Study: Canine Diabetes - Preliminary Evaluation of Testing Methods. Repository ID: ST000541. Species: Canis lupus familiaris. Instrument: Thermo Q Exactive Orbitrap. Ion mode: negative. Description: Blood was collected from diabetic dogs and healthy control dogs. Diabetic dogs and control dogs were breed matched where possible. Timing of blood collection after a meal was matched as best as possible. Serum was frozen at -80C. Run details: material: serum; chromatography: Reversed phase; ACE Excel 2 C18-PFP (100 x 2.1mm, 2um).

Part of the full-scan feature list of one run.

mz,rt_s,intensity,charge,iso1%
130.066,453,4.4e4,-,-
172.868,453,3.9e4,-,-
233.012,453,3.3e4,-,-
222.077,454,4.4e5,1,12
106.041,454,3.0e5,-,-
146.939,454,2.6e5,-,-
144.046,454,2.1e5,-,-
172.041,454,1.3e5,-,-
362.092,454,9.7e4,-,-
170.871,454,5.8e4,-,-
242.043,454,4.4e4,-,-
176.952,454,3.0e4,-,-
166.924,455,1.4e5,-,-
197.963,455,4.7e4,-,-
187.098,455,4.6e4,-,-
295.091,456,1.5e5,-,-
188.093,456,1.4e5,-,-
156.067,456,9.6e4,-,-
245.103,456,8.7e4,-,-
199.061,456,5.2e4,-,-
249.007,457,2.2e5,-,-
336.059,457,1.1e5,-,-
247.028,457,9.8e4,-,-
170.082,457,7.6e4,-,-
251.018,457,7.5e4,-,-
224.057,457,5.7e4,-,-
168.067,457,5.6e4,-,-
342.076,457,4.9e4,-,-
293.051,457,4.0e4,-,-
229.071,457,3.6e4,-,-
217.098,457,3.3e4,-,-
133.014,458,4.0e5,-,-
165.019,458,4.0e5,-,-
220.940,458,3.8e5,1,7
116.050,458,3.2e5,-,-
497.142,458,2.6e5,-,-
188.987,458,2.3e5,-,-
132.995,458,2.2e5,-,-
263.038,458,1.8e5,-,-
201.067,458,1.7e5,-,-
494.144,458,1.6e5,-,-
241.057,458,1.5e5,-,-
187.061,458,1.3e5,-,-
219.078,458,1.3e5,1,14
216.981,458,1.1e5,-,-
279.099,458,1.1e5,-,-
74.024,458,9.4e4,-,-
118.999,458,9.2e4,-,-
225.063,458,9.0e4,-,-
117.019,458,8.6e4,-,-
323.042,458,7.9e4,-,-
179.057,458,7.9e4,-,-
264.061,458,7.3e4,-,-
218.997,458,7.2e4,-,-
377.030,458,7.0e4,-,-
231.088,458,6.9e4,-,-
82.971,458,6.8e4,-,-
82.954,458,6.2e4,-,-
329.029,458,5.9e4,-,-
210.972,458,5.8e4,-,-
94.980,458,5.6e4,-,-
215.002,458,5.2e4,-,-
163.063,458,4.7e4,-,-
189.077,458,4.6e4,-,-
154.062,458,4.4e4,-,-
183.030,458,4.1e4,-,-
143.035,458,4.0e4,-,-
243.088,458,4.0e4,-,-
348.130,458,3.6e4,-,-
217.072,458,3.6e4,-,-
129.019,458,3.5e4,-,-
148.955,458,3.5e4,-,-
199.007,458,3.4e4,-,-
217.108,458,3.4e4,-,-
177.041,458,3.3e4,-,-
288.950,458,3.2e4,-,-
215.056,458,3.1e4,-,-
213.077,458,3.1e4,-,-
161.082,458,3.0e4,-,-
339.057,458,3.1e5,1,12
173.045,458,2.0e5,-,-
130.087,458,1.5e5,-,-
97.004,458,1.4e5,-,-
175.025,458,1.2e5,-,-
202.072,458,1.2e5,-,-
136.040,458,1.1e5,-,-
258.098,458,1.0e5,-,-
275.023,458,9.8e4,-,-
349.012,458,9.5e4,-,-
323.012,458,9.2e4,-,-
140.047,458,7.9e4,-,-
259.119,458,7.1e4,-,-
113.024,458,6.0e4,-,-
215.092,458,5.6e4,-,-
130.051,458,3.7e4,-,-
185.082,458,3.6e4,-,-
145.062,458,3.4e4,-,-
228.088,458,3.3e4,-,-
401.028,459,9.6e4,-,-
215.997,459,9.0e4,-,-
173.082,459,4.6e4,-,-
215.033,459,4.2e4,-,-
269.067,460,3.2e5,1,14
152.979,460,1.7e5,-,-
230.956,460,5.9e4,-,-
256.023,461,2.9e5,-,-
172.040,461,2.7e5,-,-
190.051,461,1.9e5,-,-
317.993,461,8.4e4,-,-
245.103,461,7.7e4,-,-
245.994,461,6.8e4,-,-
216.030,461,6.7e4,-,-
215.082,461,3.3e4,-,-
223.109,462,4.1e5,-,-
217.018,462,7.0e4,-,-
227.997,462,4.2e4,-,-
138.056,463,3.5e5,-,-
184.062,463,1.9e5,-,-
127.040,463,8.6e4,-,-
183.054,463,4.0e4,-,-
240.928,463,4.7e4,-,-
249.088,464,2.5e5,-,-
279.990,464,2.3e5,-,-
231.992,464,1.2e5,-,-
341.960,464,6.2e4,-,-
269.961,464,5.7e4,-,-
222.080,464,5.0e4,-,-
347.977,464,4.5e4,-,-
132.045,464,3.3e4,-,-
293.114,465,4.1e5,-,-
79.957,465,3.6e4,-,-
247.028,466,4.3e4,-,-
318.065,467,1.3e5,-,-
200.986,467,1.0e5,-,-
233.103,467,4.7e4,-,-
199.059,468,1.7e5,-,-
270.989,468,8.3e4,-,-
270.008,468,7.1e4,-,-
128.018,468,6.1e4,-,-
235.026,468,4.3e4,-,-
259.969,468,4.2e4,-,-
189.030,468,4.1e4,-,-
371.098,469,3.0e5,-,-
130.087,469,2.3e5,-,-
173.093,469,1.7e5,-,-
231.033,469,9.6e4,-,-
137.024,469,6.7e4,-,-
241.976,469,3.4e4,-,-
327.016,469,2.1e5,-,-
202.072,469,2.0e5,-,-
211.061,469,2.0e5,1,10
229.017,469,3.4e4,-,-
356.099,469,3.3e4,-,-
181.050,470,8.3e4,-,-
203.092,470,6.7e4,-,-
203.056,470,6.0e4,-,-
94.925,470,3.8e4,-,-
217.072,471,9.6e4,-,-
234.974,472,2.0e5,-,-
401.109,472,8.4e4,-,-
226.070,472,6.5e4,-,-
183.066,473,1.7e5,-,-
277.039,473,3.2e4,-,-
372.901,473,3.1e4,-,-
231.954,474,9.7e4,-,-
169.051,474,4.9e4,-,-
125.061,474,4.5e4,-,-
246.991,474,3.3e4,-,-
129.056,475,3.0e5,-,-
264.005,475,1.4e5,-,-
195.027,475,1.3e5,-,-
241.033,475,9.5e4,-,-
256.998,475,7.6e4,-,-
178.051,476,3.3e5,-,-
243.171,476,8.9e4,-,-
119.947,476,8.3e4,-,-
260.023,477,2.7e5,-,-
344.960,477,1.4e5,-,-
350.977,477,8.2e4,-,-
127.077,477,7.5e4,-,-
171.066,477,7.0e4,-,-
412.947,477,3.5e4,-,-
263.104,477,1.9e5,-,-
245.012,477,1.7e5,-,-
248.096,477,4.5e4,-,-
146.966,477,4.1e4,-,-
222.026,478,4.4e5,-,-
230.997,478,4.0e5,1,7
333.029,478,2.4e5,1,15
157.051,478,6.8e4,-,-
349.069,478,5.1e4,-,-
359.099,478,4.4e4,-,-
329.075,478,4.2e4,-,-
136.040,478,3.1e4,-,-
261.029,479,3.0e5,-,-
189.030,479,2.6e5,-,-
153.056,479,2.5e5,-,-
267.046,479,1.3e5,-,-
377.146,479,1.2e5,-,-
216.049,479,8.5e4,-,-
